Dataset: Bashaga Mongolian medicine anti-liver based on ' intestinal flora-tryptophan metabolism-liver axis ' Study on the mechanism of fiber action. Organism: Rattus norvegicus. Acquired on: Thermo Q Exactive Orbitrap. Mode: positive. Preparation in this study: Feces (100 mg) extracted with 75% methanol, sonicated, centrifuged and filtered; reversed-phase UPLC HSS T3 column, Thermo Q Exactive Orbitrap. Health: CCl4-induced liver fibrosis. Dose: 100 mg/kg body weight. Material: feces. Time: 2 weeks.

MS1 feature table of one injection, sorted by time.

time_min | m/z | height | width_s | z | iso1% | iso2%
10.07 | 409.3826 | 1.5e6 | 39 | 1 | 34 | -
10.07 | 614.4461 | 1.1e6 | 11 | - | - | -
10.07 | 393.3510 | 9.5e5 | 13 | 1 | 31 | -
10.07 | 502.3608 | 8.9e5 | 9 | - | - | -
10.07 | 517.3707 | 7.7e5 | 11 | - | - | -
10.07 | 387.2886 | 6.6e5 | 9 | - | - | -
10.07 | 413.3411 | 5.0e5 | 37 | - | - | -
10.07 | 228.2322 | 4.9e5 | 13 | - | - | -
10.07 | 459.3452 | 4.4e5 | 26 | - | - | -
10.07 | 495.3892 | 3.9e5 | 9 | - | - | -
10.07 | 435.3465 | 3.9e5 | 13 | - | - | -
10.07 | 431.3518 | 2.5e5 | 9 | - | - | -
10.07 | 609.0566 | 2.4e5 | 13 | - | - | -
10.07 | 652.7478 | 2.1e5 | 20 | - | - | -
10.07 | 636.4203 | 2.0e5 | 37 | - | - | -
10.11 | 569.3833 | 2.1e6 | 9 | 1 | 40 | -
10.11 | 425.3414 | 2.0e6 | 9 | 1 | 36 | -
10.11 | 303.2316 | 1.4e6 | 7 | - | - | -
10.11 | 495.3080 | 9.4e5 | 13 | - | - | -
10.11 | 379.2840 | 7.1e5 | 13 | - | - | -
10.11 | 401.3414 | 6.9e5 | 13 | - | - | -
10.11 | 550.3866 | 6.1e5 | 11 | - | - | -
10.11 | 482.3324 | 5.1e5 | 9 | - | - | -
10.11 | 901.5879 | 3.3e5 | 20 | 2 | 81 | -
10.11 | 623.7318 | 2.4e5 | 26 | - | - | -
10.14 | 337.2733 | 2.2e6 | 9 | - | - | -
10.14 | 424.3633 | 2.2e6 | 11 | 1 | 23 | -
10.14 | 355.2840 | 2.1e6 | 9 | - | - | -
10.14 | 429.3185 | 1.4e6 | 9 | - | - | -
10.14 | 200.2468 | 1.2e6 | 91 | - | - | -
10.14 | 570.4207 | 1.1e6 | 11 | - | - | -
10.14 | 473.3448 | 1.0e6 | 11 | - | - | -
10.14 | 437.3023 | 8.9e5 | 6 | - | - | -
10.14 | 857.5616 | 5.7e5 | 24 | - | - | -
10.14 | 413.3044 | 5.6e5 | 15 | - | - | -
10.14 | 439.3203 | 5.6e5 | 17 | - | - | -
10.14 | 578.4197 | 3.4e5 | 9 | - | - | -
10.14 | 860.0392 | 3.4e5 | 20 | - | - | -
10.14 | 457.3292 | 3.3e5 | 24 | - | - | -
10.14 | 689.7870 | 2.1e5 | 20 | - | - | -
10.18 | 341.2660 | 2.2e6 | 9 | - | - | -
10.18 | 363.3102 | 1.4e6 | 6 | - | - | -
10.18 | 297.2403 | 1.3e6 | 11 | - | - | -
10.18 | 520.3844 | 1.2e6 | 9 | - | - | -
10.18 | 415.3203 | 1.1e6 | 13 | - | - | -
10.18 | 385.2922 | 1.1e6 | 11 | - | - | -
10.18 | 380.3367 | 8.0e5 | 11 | - | - | -
10.18 | 858.5716 | 6.6e5 | 11 | - | - | -
10.18 | 336.3105 | 5.9e5 | 9 | - | - | -
10.18 | 879.5747 | 3.9e5 | 24 | 2 | 96 | -
10.18 | 882.0522 | 3.5e5 | 15 | - | - | -
10.18 | 370.3547 | 3.4e5 | 50 | - | - | -
10.18 | 395.2941 | 3.4e5 | 9 | - | - | -
10.18 | 415.2837 | 2.8e5 | 9 | - | - | -
10.18 | 507.2310 | 1.6e5 | 22 | - | - | -
10.22 | 526.3946 | 1.6e6 | 11 | - | - | -
10.22 | 455.3136 | 1.0e6 | 15 | 1 | 43 | -
10.22 | 200.2450 | 7.4e5 | 35 | - | - | -
10.22 | 421.3095 | 6.9e5 | 9 | - | - | -
10.22 | 201.2343 | 4.1e5 | 89 | - | - | -
10.22 | 631.0855 | 4.1e5 | 11 | - | - | -
10.22 | 130.1633 | 3.8e5 | 33 | - | - | -
10.22 | 662.0882 | 2.6e5 | 22 | - | - | -
10.25 | 381.3512 | 2.1e6 | 33 | 1 | 31 | -
10.25 | 441.2610 | 1.7e6 | 24 | 1 | 28 | -
10.25 | 446.3260 | 1.1e6 | 9 | - | - | -
10.25 | 479.3128 | 1.1e6 | 13 | - | - | -
10.25 | 409.3461 | 1.0e6 | 11 | - | - | -
10.25 | 791.5223 | 8.1e5 | 26 | 2 | 98 | -
10.25 | 769.5088 | 7.8e5 | 22 | 2 | 91 | -
10.25 | 835.5483 | 6.7e5 | 22 | 2 | 121 | -
10.25 | 813.5348 | 6.6e5 | 24 | 2 | 118 | -
10.25 | 816.0127 | 6.3e5 | 15 | 2 | 84 | -
10.25 | 659.7676 | 6.2e5 | 19 | 3 | 97 | -
10.25 | 132.0351 | 5.9e5 | 20 | - | - | -
10.25 | 771.9872 | 5.7e5 | 26 | 2 | 74 | -
10.25 | 463.2430 | 5.3e5 | 22 | - | - | -
10.25 | 747.9979 | 5.0e5 | 22 | 2 | 48 | -
10.25 | 284.9106 | 4.9e5 | 65 | - | - | -
10.25 | 661.7541 | 4.7e5 | 22 | - | - | -
10.25 | 838.0253 | 4.7e5 | 22 | 2 | 124 | -
10.25 | 794.0000 | 4.5e5 | 26 | 2 | 101 | -
10.25 | 958.6219 | 4.5e5 | 22 | 2 | 90 | -
10.25 | 645.7614 | 4.3e5 | 26 | - | - | -
10.25 | 130.1538 | 4.2e5 | 63 | - | - | -
10.25 | 674.4431 | 4.2e5 | 22 | 3 | 124 | -
10.25 | 471.3459 | 4.2e5 | 15 | - | - | -
10.25 | 632.7378 | 3.9e5 | 22 | - | - | -
10.25 | 542.5142 | 3.8e5 | 22 | - | - | -
10.25 | 663.4798 | 3.5e5 | 15 | - | - | -
10.25 | 690.7702 | 3.5e5 | 22 | 3 | 69 | -
10.25 | 689.1190 | 2.8e5 | 22 | 3 | 150 | -
10.25 | 166.9908 | 2.8e5 | 72 | - | - | -
10.25 | 531.3490 | 2.7e5 | 11 | - | - | -
10.29 | 279.2317 | 2.1e6 | 11 | 1 | 25 | -
10.29 | 914.5962 | 1.2e6 | 22 | - | - | -
10.29 | 633.4693 | 1.1e6 | 11 | - | - | -
10.29 | 423.2889 | 9.4e5 | 9 | - | - | -
10.29 | 112.5198 | 8.8e5 | 41 | - | - | -
10.29 | 110.5221 | 8.1e5 | 17 | - | - | -
10.29 | 423.3254 | 8.0e5 | 9 | - | - | -
10.29 | 417.2431 | 6.3e5 | 28 | 2 | 49 | -
10.29 | 630.4176 | 5.4e5 | 28 | - | - | -
10.29 | 645.0921 | 5.3e5 | 28 | - | - | -
10.29 | 495.3434 | 5.1e5 | 26 | - | - | -
10.29 | 381.3149 | 4.4e5 | 11 | - | - | -
10.29 | 939.0858 | 4.3e5 | 17 | 2 | 117 | -
10.29 | 749.9733 | 4.2e5 | 28 | - | - | -
10.29 | 676.0949 | 4.0e5 | 20 | 3 | 120 | -
10.29 | 703.9710 | 3.5e5 | 11 | - | - | -
10.29 | 664.4888 | 3.3e5 | 63 | - | - | -
10.29 | 918.0766 | 3.3e5 | 22 | - | - | -
10.29 | 395.3310 | 3.2e5 | 17 | - | - | -
10.29 | 961.6007 | 3.2e5 | 11 | - | - | -
10.29 | 633.7202 | 3.1e5 | 22 | - | - | -
10.29 | 705.7798 | 2.8e5 | 9 | - | - | -
10.29 | 648.3962 | 2.7e5 | 19 | 3 | 97 | -
10.29 | 201.2340 | 2.3e5 | 130 | - | - | -
10.29 | 796.4759 | 2.2e5 | 15 | - | - | -
10.29 | 229.2720 | 2.2e5 | 41 | - | - | -
10.32 | 441.3361 | 1.6e6 | 13 | 1 | 40 | -
10.32 | 255.2104 | 3.0e5 | 54 | - | - | -
10.32 | 728.4625 | 2.9e5 | 17 | - | - | -
10.32 | 981.1363 | 2.8e5 | 13 | - | - | -
10.32 | 706.4485 | 2.6e5 | 11 | - | - | -
10.32 | 432.2665 | 2.4e5 | 43 | - | - | -
10.36 | 355.2839 | 2.1e6 | 9 | - | - | -
10.36 | 337.2733 | 1.8e6 | 9 | - | - | -
10.36 | 245.2260 | 1.7e6 | 11 | - | - | -
10.36 | 267.2680 | 9.4e5 | 13 | - | - | -
10.36 | 443.2973 | 7.5e5 | 9 | - | - | -
10.36 | 285.2784 | 5.6e5 | 13 | - | - | -
10.36 | 747.4958 | 5.1e5 | 22 | 1 | 47 | -
10.36 | 517.3525 | 4.7e5 | 9 | - | - | -
10.36 | 175.1481 | 4.1e5 | 13 | - | - | -
10.36 | 374.3030 | 3.7e5 | 9 | - | - | -
10.36 | 481.3290 | 3.6e5 | 9 | - | - | -
10.36 | 307.2740 | 3.2e5 | 15 | - | - | -
10.36 | 603.3867 | 2.3e5 | 17 | - | - | -
10.40 | 427.3027 | 1.1e6 | 9 | - | - | -
10.40 | 915.0969 | 1.0e6 | 22 | 1 | 22 | -
10.40 | 309.2421 | 9.6e5 | 15 | - | - | -
10.40 | 895.0599 | 9.5e5 | 26 | 2 | 103 | -
10.40 | 632.0686 | 8.7e5 | 19 | 3 | 103 | -
10.40 | 645.4265 | 7.2e5 | 28 | - | - | -
10.40 | 132.0351 | 7.2e5 | 9 | - | - | -
10.40 | 936.6093 | 6.9e5 | 22 | 2 | 105 | -
10.40 | 115.9644 | 6.3e5 | 54 | - | - | -
10.40 | 114.0169 | 6.2e5 | 47 | - | - | -
10.40 | 165.0910 | 6.0e5 | 13 | - | - | -
10.40 | 177.1273 | 4.6e5 | 7 | - | - | -
10.40 | 117.9598 | 3.6e5 | 37 | - | - | -
10.40 | 291.2317 | 3.5e5 | 9 | - | - | -
10.40 | 874.5513 | 2.9e5 | 20 | - | - | -
10.40 | 959.6236 | 2.4e5 | 17 | - | - | -
10.40 | 100.0125 | 2.0e5 | 37 | - | - | -
10.43 | 457.3673 | 1.9e6 | 11 | 1 | 33 | -
10.43 | 441.2997 | 1.7e6 | 11 | - | - | -
10.43 | 399.2713 | 1.5e6 | 11 | - | - | -
10.43 | 892.5822 | 1.4e6 | 26 | 2 | 96 | -
10.43 | 873.0470 | 1.3e6 | 24 | 2 | 82 | -
10.43 | 191.1065 | 1.2e6 | 11 | - | - | -
10.43 | 158.9861 | 1.1e6 | 45 | - | - | -
10.43 | 646.7442 | 8.0e5 | 22 | 3 | 77 | -
10.43 | 602.7182 | 6.5e5 | 17 | 3 | 85 | -
10.43 | 917.0731 | 6.1e5 | 22 | 2 | 91 | -
10.43 | 630.7517 | 6.0e5 | 24 | - | - | -
10.43 | 151.0754 | 5.6e5 | 11 | - | - | -
10.43 | 331.2237 | 5.4e5 | 11 | - | - | -
10.43 | 618.0625 | 4.9e5 | 15 | - | - | -
10.43 | 661.4204 | 4.8e5 | 28 | - | - | -
10.43 | 725.4833 | 4.8e5 | 24 | 2 | 95 | -
10.43 | 485.3236 | 4.3e5 | 26 | - | - | -
10.43 | 832.5015 | 4.2e5 | 30 | - | - | -
10.43 | 750.4746 | 4.1e5 | 30 | - | - | -
10.43 | 178.9907 | 4.0e5 | 60 | - | - | -
10.43 | 727.9610 | 3.6e5 | 24 | - | - | -
10.43 | 634.0550 | 3.1e5 | 22 | - | - | -
10.43 | 203.9710 | 3.1e5 | 82 | - | - | -
10.43 | 703.4699 | 2.7e5 | 26 | - | - | -
10.43 | 681.9582 | 1.8e5 | 15 | - | - | -
10.47 | 113.0170 | 2.4e6 | 54 | - | - | -
10.47 | 870.5692 | 1.7e6 | 24 | 2 | 99 | -
10.47 | 100.5104 | 1.2e6 | 50 | - | - | -
10.47 | 367.1886 | 7.8e5 | 17 | - | - | -
10.47 | 479.2763 | 7.6e5 | 9 | - | - | -
10.47 | 617.3933 | 6.9e5 | 28 | 3 | 82 | -
10.47 | 615.7417 | 6.6e5 | 24 | 3 | 75 | -
10.47 | 809.9872 | 6.2e5 | 32 | - | - | -
10.47 | 915.5990 | 5.4e5 | 28 | - | - | -
10.47 | 875.5246 | 4.8e5 | 17 | 2 | 96 | -
10.47 | 446.2640 | 4.7e5 | 39 | 2 | 62 | -
10.47 | 601.0662 | 4.7e5 | 28 | 3 | 93 | -
10.47 | 383.3671 | 4.6e5 | 37 | - | - | -
10.47 | 205.1223 | 4.4e5 | 15 | - | - | -
10.47 | 897.5354 | 3.9e5 | 15 | 2 | 85 | -
10.47 | 108.0232 | 2.2e5 | 15 | - | - | -
10.51 | 455.3495 | 1.8e6 | 11 | - | - | -
10.51 | 342.3001 | 1.6e6 | 11 | - | - | -
10.51 | 120.0258 | 1.5e6 | 45 | - | - | -
10.51 | 415.3569 | 1.5e6 | 9 | 1 | 36 | -
10.51 | 588.0430 | 3.7e5 | 11 | 3 | 92 | -
10.51 | 604.3698 | 3.5e5 | 24 | 3 | 94 | -
10.54 | 848.5560 | 2.2e6 | 22 | 2 | 83 | -
10.54 | 156.9907 | 2.2e6 | 56 | - | - | -
10.54 | 183.0099 | 2.0e6 | 65 | - | - | -
10.54 | 851.0333 | 1.7e6 | 26 | 2 | 87 | -
10.54 | 223.9883 | 1.4e6 | 67 | - | - | -
10.54 | 112.5200 | 1.3e6 | 37 | - | - | -
10.54 | 143.9809 | 1.3e6 | 60 | - | - | -
10.54 | 350.2898 | 1.3e6 | 7 | - | - | -
10.54 | 109.5219 | 1.1e6 | 41 | - | - | -
10.54 | 111.5193 | 1.1e6 | 39 | - | - | -
10.54 | 355.2450 | 9.4e5 | 9 | - | - | -
10.54 | 453.3337 | 9.3e5 | 11 | 1 | 44 | -
10.54 | 165.9829 | 8.7e5 | 104 | - | - | -
10.54 | 140.9956 | 8.3e5 | 65 | - | - | -
10.54 | 411.3254 | 7.0e5 | 17 | - | - | -
10.54 | 853.5108 | 6.8e5 | 24 | 2 | 93 | -
10.54 | 333.2633 | 6.6e5 | 7 | - | - | -
10.54 | 543.3497 | 6.3e5 | 9 | - | - | -
10.54 | 165.9908 | 4.6e5 | 50 | - | - | -
10.54 | 763.9847 | 4.6e5 | 30 | - | - | -
10.54 | 133.5301 | 4.5e5 | 43 | - | - | -
10.54 | 130.5333 | 4.1e5 | 60 | - | - | -
10.54 | 108.5179 | 3.5e5 | 45 | - | - | -
10.54 | 683.9343 | 3.0e5 | 17 | - | - | -
10.54 | 188.9786 | 2.9e5 | 19 | - | - | -
10.54 | 101.5092 | 2.5e5 | 17 | - | - | -
10.54 | 100.0140 | 2.5e5 | 28 | - | - | -
10.58 | 807.0076 | 2.3e6 | 24 | 2 | 74 | -
10.58 | 451.3180 | 2.2e6 | 9 | 1 | 31 | -
10.58 | 827.0449 | 2.1e6 | 30 | 1 | 24 | -
10.58 | 829.0204 | 2.0e6 | 21 | 2 | 86 | -
10.58 | 738.4906 | 1.7e6 | 26 | 1 | 46 | -
10.58 | 761.0057 | 1.7e6 | 26 | 2 | 48 | -
10.58 | 784.9944 | 1.6e6 | 24 | 2 | 103 | -
10.58 | 200.2276 | 1.4e6 | 67 | - | - | -
10.58 | 716.4776 | 1.4e6 | 28 | 1 | 38 | -
10.58 | 465.3336 | 1.2e6 | 15 | - | - | -
10.58 | 329.2473 | 1.0e6 | 11 | - | - | -
10.58 | 809.4851 | 1.0e6 | 24 | 1 | 30 | -
10.58 | 719.4574 | 9.7e5 | 26 | - | - | -
10.58 | 831.4980 | 9.6e5 | 17 | 2 | 66 | -
10.58 | 201.9756 | 8.2e5 | 39 | - | - | -
10.58 | 787.4726 | 7.0e5 | 26 | 2 | 93 | -
10.58 | 741.9718 | 6.8e5 | 19 | - | - | -
10.58 | 590.0294 | 4.0e5 | 13 | - | - | -
10.58 | 181.9881 | 2.9e5 | 22 | - | - | -
10.58 | 199.9753 | 2.4e5 | 22 | - | - | -
10.61 | 336.2894 | 2.0e6 | 9 | - | - | -
10.61 | 407.3304 | 8.1e5 | 15 | - | - | -
10.61 | 330.2998 | 3.1e5 | 13 | - | - | -
10.61 | 167.9862 | 2.3e5 | 19 | - | - | -
10.65 | 429.3360 | 1.7e6 | 15 | - | - | -
10.65 | 427.3570 | 1.6e6 | 11 | - | - | -
10.65 | 409.3462 | 1.6e6 | 19 | - | - | -
10.65 | 393.2989 | 1.3e6 | 11 | - | - | -
10.65 | 440.2887 | 9.3e5 | 9 | - | - | -
10.65 | 179.9854 | 8.9e5 | 62 | - | - | -
10.65 | 152.9949 | 7.4e5 | 56 | - | - | -
10.65 | 410.3493 | 7.2e5 | 9 | - | - | -
10.65 | 111.9847 | 5.4e5 | 60 | - | - | -
10.65 | 153.9933 | 5.1e5 | 63 | - | - | -
10.65 | 221.0118 | 4.3e5 | 60 | - | - | -
10.65 | 140.9854 | 3.7e5 | 58 | - | - | -
10.65 | 282.9102 | 3.4e5 | 63 | - | - | -
10.65 | 155.9906 | 3.3e5 | 52 | - | - | -
10.65 | 135.0805 | 2.2e5 | 26 | - | - | -
10.65 | 469.3497 | 1.8e5 | 15 | - | - | -
10.68 | 760.5041 | 2.1e6 | 30 | - | - | -
10.68 | 540.5347 | 1.8e6 | 13 | 1 | 29 | -
10.68 | 762.9816 | 1.7e6 | 28 | 2 | 86 | -
10.68 | 738.9926 | 1.5e6 | 28 | - | - | -
10.68 | 163.9905 | 1.5e6 | 54 | - | - | -
10.68 | 718.9557 | 9.8e5 | 26 | 1 | 37 | -
10.68 | 765.4592 | 7.7e5 | 34 | 2 | 85 | -
10.68 | 431.3520 | 7.0e5 | 24 | - | - | -
10.68 | 743.4462 | 6.2e5 | 24 | 2 | 91 | -
10.68 | 128.9509 | 6.0e5 | 49 | - | - | -
10.68 | 142.9867 | 4.7e5 | 56 | - | - | -
10.68 | 596.9031 | 4.3e5 | 13 | - | - | -
10.68 | 133.0330 | 3.7e5 | 41 | - | - | -
10.68 | 100.9570 | 3.5e5 | 48 | - | - | -
10.68 | 788.4754 | 3.2e5 | 19 | - | - | -
10.68 | 470.2749 | 3.2e5 | 123 | - | - | -
10.68 | 185.0075 | 3.1e5 | 41 | - | - | -
10.68 | 702.2122 | 2.9e5 | 11 | - | - | -
10.68 | 697.9456 | 2.9e5 | 26 | - | - | -
10.68 | 111.0165 | 2.7e5 | 37 | - | - | -
10.68 | 699.4759 | 2.6e5 | 11 | - | - | -
10.72 | 397.3462 | 1.7e6 | 17 | 1 | 39 | -
10.72 | 469.3287 | 1.7e6 | 11 | 1 | 42 | -
10.72 | 209.0128 | 1.2e6 | 50 | - | - | -
10.72 | 716.9799 | 1.1e6 | 30 | - | - | -
10.72 | 314.3050 | 1.1e6 | 17 | - | - | -
10.72 | 132.0352 | 9.8e5 | 30 | - | - | -
10.72 | 655.4493 | 7.7e5 | 21 | 2 | 81 | -
10.72 | 121.0235 | 6.7e5 | 41 | - | - | -
10.72 | 576.8646 | 5.1e5 | 15 | - | - | -
10.72 | 372.3473 | 4.8e5 | 13 | - | - | -
10.72 | 677.4615 | 4.2e5 | 26 | - | - | -
10.72 | 677.4056 | 3.1e5 | 19 | - | - | -
10.72 | 324.2014 | 3.1e5 | 19 | - | - | -
10.76 | 740.9687 | 1.6e6 | 24 | 2 | 68 | -
10.76 | 574.3866 | 8.9e5 | 17 | 2 | 68 | -
10.76 | 694.4644 | 8.6e5 | 34 | 2 | 85 | -
10.76 | 378.3341 | 8.4e5 | 13 | 1 | 39 | -
10.76 | 635.9132 | 7.5e5 | 13 | 2 | 48 | -
10.76 | 721.4321 | 6.0e5 | 17 | 2 | 65 | -
10.76 | 674.9295 | 5.5e5 | 15 | 2 | 76 | -
10.76 | 497.3235 | 5.1e5 | 19 | - | - | -
10.76 | 457.3304 | 5.0e5 | 24 | - | - | -
10.76 | 180.9897 | 4.5e5 | 17 | - | - | -
10.76 | 699.4204 | 4.2e5 | 17 | 2 | 80 | -
10.76 | 182.0178 | 3.9e5 | 60 | - | - | -
10.76 | 145.9805 | 3.8e5 | 47 | - | - | -
10.76 | 442.3009 | 3.2e5 | 52 | - | - | -
10.76 | 224.0115 | 3.0e5 | 11 | - | - | -
10.79 | 573.3337 | 2.1e6 | 6 | - | - | -
10.79 | 552.3738 | 1.3e6 | 11 | 2 | 43 | -
10.79 | 530.3608 | 1.1e6 | 15 | 2 | 78 | -
10.79 | 532.8385 | 1.0e6 | 11 | 2 | 58 | -
10.79 | 633.4362 | 1.0e6 | 17 | 2 | 75 | -
10.79 | 196.0169 | 9.4e5 | 58 | - | - | -
10.79 | 696.9421 | 8.5e5 | 24 | 2 | 82 | -
10.79 | 130.1540 | 6.4e5 | 49 | - | - | -
10.79 | 672.4518 | 6.2e5 | 30 | 2 | 87 | -
10.79 | 650.4386 | 4.9e5 | 17 | 2 | 87 | -
10.79 | 110.5188 | 4.7e5 | 17 | - | - | -
10.79 | 336.2377 | 4.1e5 | 36 | - | - | -
10.79 | 142.9912 | 3.9e5 | 50 | - | - | -
10.79 | 235.1327 | 3.9e5 | 62 | - | - | -
10.79 | 657.9274 | 3.1e5 | 26 | - | - | -
10.79 | 247.1666 | 3.0e5 | 47 | - | - | -
10.79 | 441.3313 | 3.0e5 | 13 | - | - | -
10.79 | 393.2858 | 2.9e5 | 95 | - | - | -
10.79 | 777.5748 | 2.9e5 | 41 | - | - | -
10.79 | 121.0650 | 2.5e5 | 21 | - | - | -
10.79 | 111.9687 | 2.4e5 | 43 | - | - | -
10.83 | 637.3044 | 2.1e6 | 6 | - | - | -
10.83 | 611.4234 | 2.1e6 | 21 | 2 | 69 | -
10.83 | 585.4145 | 2.0e6 | 6 | - | - | -
10.83 | 405.3512 | 1.8e6 | 15 | - | - | -
10.83 | 591.8879 | 1.6e6 | 17 | 2 | 61 | -
10.83 | 200.2282 | 1.6e6 | 54 | - | - | -
10.83 | 476.2896 | 1.3e6 | 6 | - | - | -
10.83 | 361.1668 | 1.1e6 | 6 | - | - | -
10.83 | 613.9005 | 9.4e5 | 19 | 2 | 83 | -
10.83 | 510.8256 | 9.2e5 | 9 | - | - | -
10.83 | 354.2998 | 9.1e5 | 11 | - | - | -
10.83 | 226.0119 | 8.7e5 | 47 | - | - | -
10.83 | 508.3478 | 8.4e5 | 13 | - | - | -
10.83 | 175.1482 | 8.0e5 | 6 | - | - | -
10.83 | 459.3569 | 5.7e5 | 6 | - | - | -
10.83 | 488.8127 | 5.5e5 | 9 | - | - | -
10.83 | 142.9836 | 4.7e5 | 60 | - | - | -
10.83 | 605.4217 | 3.9e5 | 24 | - | - | -
10.83 | 513.3027 | 3.8e5 | 15 | - | - | -
10.83 | 228.0074 | 2.9e5 | 56 | - | - | -
10.83 | 182.0222 | 2.8e5 | 58 | - | - | -
10.86 | 186.9810 | 1.8e6 | 69 | - | - | -
10.86 | 109.0227 | 1.6e6 | 52 | - | - | -
10.86 | 217.1951 | 1.5e6 | 9 | - | - | -
10.86 | 910.6083 | 1.4e6 | 13 | 1 | 41 | -
10.86 | 399.3255 | 1.1e6 | 13 | - | - | -
10.86 | 451.3179 | 1.0e6 | 9 | - | - | -
10.86 | 954.6354 | 8.8e5 | 11 | 1 | 44 | -
10.86 | 915.5646 | 8.4e5 | 11 | 1 | 70 | -
10.86 | 723.3870 | 7.1e5 | 9 | - | - | -
10.86 | 141.9586 | 7.1e5 | 62 | - | - | -
10.86 | 309.2786 | 6.6e5 | 15 | - | - | -
10.86 | 572.3522 | 6.2e5 | 11 | 2 | 65 | -
10.86 | 475.2850 | 5.4e5 | 28 | 2 | 71 | -
10.86 | 493.3468 | 5.2e5 | 26 | - | - | -
10.86 | 482.8263 | 5.0e5 | 39 | - | - | -
10.86 | 600.3584 | 4.4e5 | 39 | - | - | -
10.86 | 644.4212 | 3.9e5 | 32 | - | - | -
10.86 | 130.1657 | 3.6e5 | 49 | - | - | -
10.86 | 471.2989 | 3.5e5 | 19 | - | - | -
10.86 | 594.3661 | 3.4e5 | 15 | - | - | -
10.86 | 573.4507 | 3.3e5 | 45 | - | - | -
10.86 | 498.3272 | 2.5e5 | 32 | - | - | -
10.90 | 866.5824 | 1.4e6 | 13 | 1 | 54 | -
10.93 | 495.3441 | 1.9e6 | 9 | - | - | -
10.93 | 822.5558 | 1.6e6 | 15 | 1 | 51 | -
10.93 | 827.5111 | 1.2e6 | 13 | 1 | 35 | -
10.93 | 381.2044 | 1.0e6 | 11 | - | - | -
10.93 | 871.5377 | 8.3e5 | 11 | 1 | 60 | -
10.93 | 514.8578 | 7.8e5 | 19 | 2 | 57 | -
10.93 | 550.3396 | 7.3e5 | 19 | 2 | 51 | -
10.93 | 397.3827 | 7.1e5 | 45 | - | - | -
10.93 | 528.8288 | 5.7e5 | 28 | - | - | -
10.93 | 333.2398 | 5.6e5 | 15 | - | - | -
10.93 | 308.2946 | 5.4e5 | 9 | - | - | -
10.93 | 485.3238 | 4.9e5 | 11 | - | - | -
10.93 | 513.3375 | 4.8e5 | 22 | - | - | -
10.93 | 629.4367 | 4.4e5 | 26 | - | - | -
10.93 | 536.8714 | 4.2e5 | 21 | 2 | 103 | -
10.93 | 661.4064 | 3.5e5 | 45 | - | - | -
